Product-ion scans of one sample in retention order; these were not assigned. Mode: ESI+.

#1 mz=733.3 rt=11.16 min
s (25-100%): 117.2 175.3 233.4 173.5
m (5-25%): 733.3 173.5 115.2 716.2 291.5 118.2 717.2 97.2 176.3 290.1 355.6 372.5 326.8 84.4

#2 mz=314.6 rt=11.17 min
s (25-100%): 314.6
m (5-25%): 118.2 283.5 58.1 265.4 149.2 81.2
w (0-5%): 69.1 195.4 95.2 255.4 237.4 173.5 121.2 93.2 123.2 146.9 146.9

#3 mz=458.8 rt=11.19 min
s (25-100%): 458.8 270.5 215.3
m (5-25%): 127.2 173.5 271.6 109.2 458.7 97.2 441.7 123.2 109.2 95.2 381.6 135.2 111.2 441.7 121.2

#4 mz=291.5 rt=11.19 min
s (25-100%): 291.6 273.5 291.5 217.3 291.4 245.4
m (5-25%): 107.2 161.3 93.2 119.2 259.4 231.4 133.2 171.3 185.3 157.3 251.3 146.9

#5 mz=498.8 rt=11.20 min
s (25-100%): 145.2 73.1
m (5-25%): 498.8 283.5 173.5 449.7 87.1 498.9 146.2 89.1 457.7 431.6 203.3
w (0-5%): 481.7 123.2

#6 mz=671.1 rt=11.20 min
s (25-100%): 329.6 237.5 311.6 219.4
m (5-25%): 330.6 312.6 238.5 121.2 135.3 255.5 85.1 163.2 91.1 127.2 145.2 81.2 123.2 220.4

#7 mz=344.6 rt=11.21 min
s (25-100%): 277.5 295.5 249.4
m (5-25%): 259.4 173.5 278.5 296.5 288.6 213.4 135.3 121.2 344.7 83.2 133.2 81.2 100.2 285.4 344.7

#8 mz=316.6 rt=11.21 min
s (25-100%): 221.4 203.4 316.6 121.2 267.5 95.2 316.6 109.2 81.2 249.4 107.2 147.3
m (5-25%): 256.4 67.1 123.2 111.2 201.3

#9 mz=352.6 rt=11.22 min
s (25-100%): 334.6 124.1 352.6 352.6 109.2 81.2 95.2
m (5-25%): 107.2 303.5 133.2 173.5 69.1 275.4 252.5 121.2 233.4 261.4 106.1

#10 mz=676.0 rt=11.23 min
s (25-100%): 676.0
m (5-25%): 173.5 513.8 676.0 514.8 173.6
w (0-5%): 482.9 450.5 366.5 298.6 254.7 666.7 154.0 504.9 207.5 149.2 172.6 151.2

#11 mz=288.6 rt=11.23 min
s (25-100%): 288.6 288.6 221.4
m (5-25%): 253.4 175.3 239.4 106.2 257.4 203.3 193.4 119.2 271.5 88.2 57.1 229.3 222.4
w (0-5%): 115.2

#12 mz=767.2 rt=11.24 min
s (25-100%): 173.5 298.6
m (5-25%): 439.7 755.9 418.2 767.1 386.8 271.8 516.9 283.8 202.7 213.2 191.4 166.9 172.7 124.4 134.4 101.5

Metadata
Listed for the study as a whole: Synechococcus, environmental samples
Mass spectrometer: Orbitrap ID-X
Method: Orbitrap ID-X, positive mode, MS2
Extract: PPL solid-phase extraction
Study: DOM Interlab-LCMS 2021 - lab13
